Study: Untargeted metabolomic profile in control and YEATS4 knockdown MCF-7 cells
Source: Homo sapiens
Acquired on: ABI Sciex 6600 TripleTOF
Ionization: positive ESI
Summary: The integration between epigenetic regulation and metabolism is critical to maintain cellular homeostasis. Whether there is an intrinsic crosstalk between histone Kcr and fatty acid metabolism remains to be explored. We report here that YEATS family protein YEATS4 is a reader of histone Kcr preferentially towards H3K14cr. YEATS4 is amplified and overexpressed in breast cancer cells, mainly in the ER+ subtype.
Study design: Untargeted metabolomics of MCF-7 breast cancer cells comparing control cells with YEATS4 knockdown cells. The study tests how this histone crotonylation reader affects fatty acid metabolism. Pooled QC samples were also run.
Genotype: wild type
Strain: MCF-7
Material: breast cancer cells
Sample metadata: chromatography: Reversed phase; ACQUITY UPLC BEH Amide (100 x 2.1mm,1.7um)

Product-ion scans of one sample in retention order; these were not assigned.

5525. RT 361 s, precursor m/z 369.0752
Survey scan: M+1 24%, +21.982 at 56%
70.064,16
113.961,16
128.111,16
131.941,16
153.039,16
156.976,31
160.071,16
167.984,16
168.986,16
170.009,100
180.988,16
183.992,94
184.980,16
198.018,31
201.050,63
252.062,31
279.076,31
325.096,31

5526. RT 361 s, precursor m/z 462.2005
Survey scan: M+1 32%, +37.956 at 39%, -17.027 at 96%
60.042,6
61.028,6
73.030,12
85.035,12
97.033,100
115.044,30
133.051,24
145.050,12
163.063,24
211.067,30
223.063,18
241.084,12
246.773,12
259.090,24
295.122,18
341.030,30
359.042,12
429.104,18

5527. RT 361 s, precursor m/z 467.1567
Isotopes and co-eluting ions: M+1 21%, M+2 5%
104.111,1
147.085,1
191.054,1
203.059,1
280.108,1
287.082,4
335.102,3
362.079,1
449.137,2
467.155,100

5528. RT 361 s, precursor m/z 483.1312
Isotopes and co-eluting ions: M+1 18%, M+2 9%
46.935,2
118.083,2
136.064,3
147.080,2
182.090,3
191.048,3
233.892,2
249.805,2
280.098,2
286.982,2
287.092,3
296.076,2
335.105,3
337.127,3
419.982,3
449.155,3
467.152,37
483.130,100

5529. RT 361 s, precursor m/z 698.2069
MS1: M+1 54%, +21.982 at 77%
121.035,20
124.867,20
191.054,40
200.041,20
239.729,20
280.103,20
280.946,20
282.158,20
295.107,20
310.194,20
385.887,40
483.133,100
504.310,40
514.176,40
530.143,100
534.117,40
543.133,40
552.127,100

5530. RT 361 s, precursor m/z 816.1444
44.051,21
72.082,43
74.060,21
86.097,100
120.084,21
187.148,21
189.089,21
251.153,21
261.166,21
615.362,32
642.371,32
652.727,32
686.417,32
686.745,43
698.213,32
751.941,43
752.442,32
808.974,32

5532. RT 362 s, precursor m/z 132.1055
41.041,73
42.036,8
43.029,34
44.053,58
53.039,4
55.058,16
58.065,12
62.932,12
67.061,8
68.050,100
69.070,68
73.068,16
77.042,12
79.056,23
84.049,8
86.062,79
90.062,12
96.085,8

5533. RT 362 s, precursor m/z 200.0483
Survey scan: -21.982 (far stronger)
42.961,2
54.986,12
67.059,2
68.049,5
69.070,2
70.063,5
71.950,2
72.080,2
77.020,2
78.986,2
81.054,2
83.060,2
84.080,2
86.061,5
87.094,2
98.977,100
116.986,7
154.049,5

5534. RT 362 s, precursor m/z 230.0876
56.052,4
57.888,4
58.067,100
69.059,4
70.065,11
71.071,4
77.040,4
82.069,4
84.043,4
85.029,7
86.065,4
89.031,4
94.068,4
97.962,4
98.979,18
100.080,4
128.003,7
142.093,11

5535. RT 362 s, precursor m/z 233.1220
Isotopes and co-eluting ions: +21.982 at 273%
44.050,7
55.056,7
56.050,15
66.925,7
72.083,100
73.029,7
83.885,7
84.084,7
86.064,7
86.910,7
87.929,7
90.043,7
91.080,7
102.057,7
131.903,7
145.962,7
161.177,7
178.956,7

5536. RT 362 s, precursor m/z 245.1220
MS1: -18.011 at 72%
41.037,5
45.036,5
56.968,9
58.066,9
68.053,5
70.067,18
72.084,5
84.042,14
84.930,5
86.062,100
113.988,9
116.076,26
124.011,47
132.069,14
141.036,14
142.034,14
185.032,9
203.781,9

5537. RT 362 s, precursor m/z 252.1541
43.019,3
60.080,3
73.026,3
82.029,3
84.083,3
85.082,3
86.096,3
87.047,3
98.061,3
101.062,3
104.109,100
104.982,3
124.075,6
132.106,12
155.126,6
170.089,6
195.012,6
206.165,6

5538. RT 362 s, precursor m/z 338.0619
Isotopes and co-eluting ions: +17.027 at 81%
64.920,25
68.031,25
73.031,25
84.047,50
85.042,50
86.021,25
103.055,25
104.109,75
111.867,25
113.036,25
115.084,25
130.055,75
131.047,100
143.044,25
144.862,25
186.975,50
191.046,50
192.048,50

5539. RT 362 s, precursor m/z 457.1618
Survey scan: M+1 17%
70.068,2
78.026,2
86.103,5
104.108,31
122.079,2
125.006,2
126.012,2
130.048,2
198.981,21
200.047,11
207.016,3
213.136,3
221.023,42
240.829,2
243.015,3
280.105,100
288.062,3
302.074,5

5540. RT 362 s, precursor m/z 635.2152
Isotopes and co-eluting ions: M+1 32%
98.926,18
104.112,18
152.944,18
156.088,18
158.158,18
158.798,18
166.957,18
191.042,91
198.983,18
200.051,18
200.882,18
221.019,36
280.108,100
281.108,36
489.098,36
516.093,36
575.728,36
635.221,36

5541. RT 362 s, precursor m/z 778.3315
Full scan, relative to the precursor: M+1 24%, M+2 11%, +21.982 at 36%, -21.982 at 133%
104.112,11
204.966,4
220.211,4
229.898,4
232.017,4
252.844,4
253.101,4
258.123,4
259.063,4
280.110,8
282.108,4
309.251,8
464.125,8
492.114,8
529.085,36
632.199,19
775.934,8
778.336,100

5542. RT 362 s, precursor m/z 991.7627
151.015,20
163.841,20
204.811,20
205.849,20
259.918,20
267.750,20
304.176,20
308.668,20
329.972,20
334.899,20
342.919,20
404.116,20
411.974,20
529.082,60
632.185,40
641.192,40
778.320,100
787.573,40

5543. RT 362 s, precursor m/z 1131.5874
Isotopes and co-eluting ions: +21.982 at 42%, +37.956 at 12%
104.108,28
199.213,14
231.812,14
236.978,14
247.264,14
255.712,14
329.262,14
338.882,14
364.672,14
701.329,28
733.580,28
871.441,43
874.340,28
958.569,28
984.541,100
991.772,28
991.976,28
1131.591,99

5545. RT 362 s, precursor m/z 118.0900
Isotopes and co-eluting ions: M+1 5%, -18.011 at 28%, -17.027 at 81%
41.041,6
43.020,8
44.052,4
45.035,3
51.025,1
53.039,5
53.999,1
55.057,100
56.051,65
57.036,3
58.068,25
59.051,43
72.087,5
83.053,5
101.063,3
118.091,3

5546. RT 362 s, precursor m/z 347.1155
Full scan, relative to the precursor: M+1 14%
41.997,3
55.056,24
56.051,10
66.925,3
84.084,5
104.111,5
129.069,8
141.051,8
153.065,5
162.027,5
181.066,100
187.060,13
215.057,35
221.023,5
241.036,10
290.093,5
299.153,5
347.112,8

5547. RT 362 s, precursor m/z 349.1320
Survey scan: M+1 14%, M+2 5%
76.023,13
84.047,35
116.018,5
126.063,7
130.053,40
142.036,75
144.019,4
153.072,4
154.055,5
162.029,11
170.031,34
171.082,100
179.052,6
199.064,5
227.056,10
233.065,4
245.068,16
291.080,6

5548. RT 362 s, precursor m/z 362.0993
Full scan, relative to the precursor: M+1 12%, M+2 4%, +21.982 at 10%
60.083,12
71.075,7
86.099,100
104.109,32
122.992,8
125.003,21
135.013,5
166.068,35
171.082,3
179.024,17
184.079,27
221.027,6
228.981,16
266.107,34
267.004,30
285.012,51
344.086,54
362.100,41

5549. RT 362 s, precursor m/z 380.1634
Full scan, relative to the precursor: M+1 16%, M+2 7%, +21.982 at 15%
86.098,43
113.043,26
116.020,16
125.002,16
130.053,35
131.055,59
144.019,20
162.029,89
166.072,16
177.064,16
184.081,25
234.085,100
266.104,21
266.999,21
285.014,16
305.126,20
344.084,33
362.100,37

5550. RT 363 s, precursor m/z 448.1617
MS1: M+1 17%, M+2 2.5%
86.099,2
104.108,31
191.045,2
198.983,4
221.027,52
280.103,100
448.161,1

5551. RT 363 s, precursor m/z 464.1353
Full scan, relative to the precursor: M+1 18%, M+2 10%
86.099,5
104.108,73
121.994,3
147.056,3
157.057,3
198.991,3
199.945,3
200.098,3
207.026,3
207.880,3
221.030,39
236.999,41
280.103,100
281.108,5
295.168,5
296.079,81
343.034,5
448.158,5

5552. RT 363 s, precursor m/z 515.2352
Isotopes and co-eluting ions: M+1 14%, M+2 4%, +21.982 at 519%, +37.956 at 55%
104.111,23
258.120,100
515.232,2

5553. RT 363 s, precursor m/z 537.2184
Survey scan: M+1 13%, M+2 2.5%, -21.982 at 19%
104.111,12
221.027,9
258.123,2
280.103,100
537.218,3

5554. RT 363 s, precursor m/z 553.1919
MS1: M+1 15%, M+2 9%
104.109,13
221.025,3
236.999,8
280.105,31
296.079,100
537.227,2

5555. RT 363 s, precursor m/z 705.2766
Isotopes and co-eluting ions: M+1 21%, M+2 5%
86.099,2
104.109,16
191.046,2
221.027,2
237.001,3
272.138,1
280.105,58
296.084,43
361.221,7
448.161,100
456.095,13
500.131,2
537.221,60
545.182,8
559.194,2
705.276,86

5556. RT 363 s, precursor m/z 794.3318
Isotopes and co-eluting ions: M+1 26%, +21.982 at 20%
104.111,2
280.103,8
361.227,1
537.218,69
794.332,100
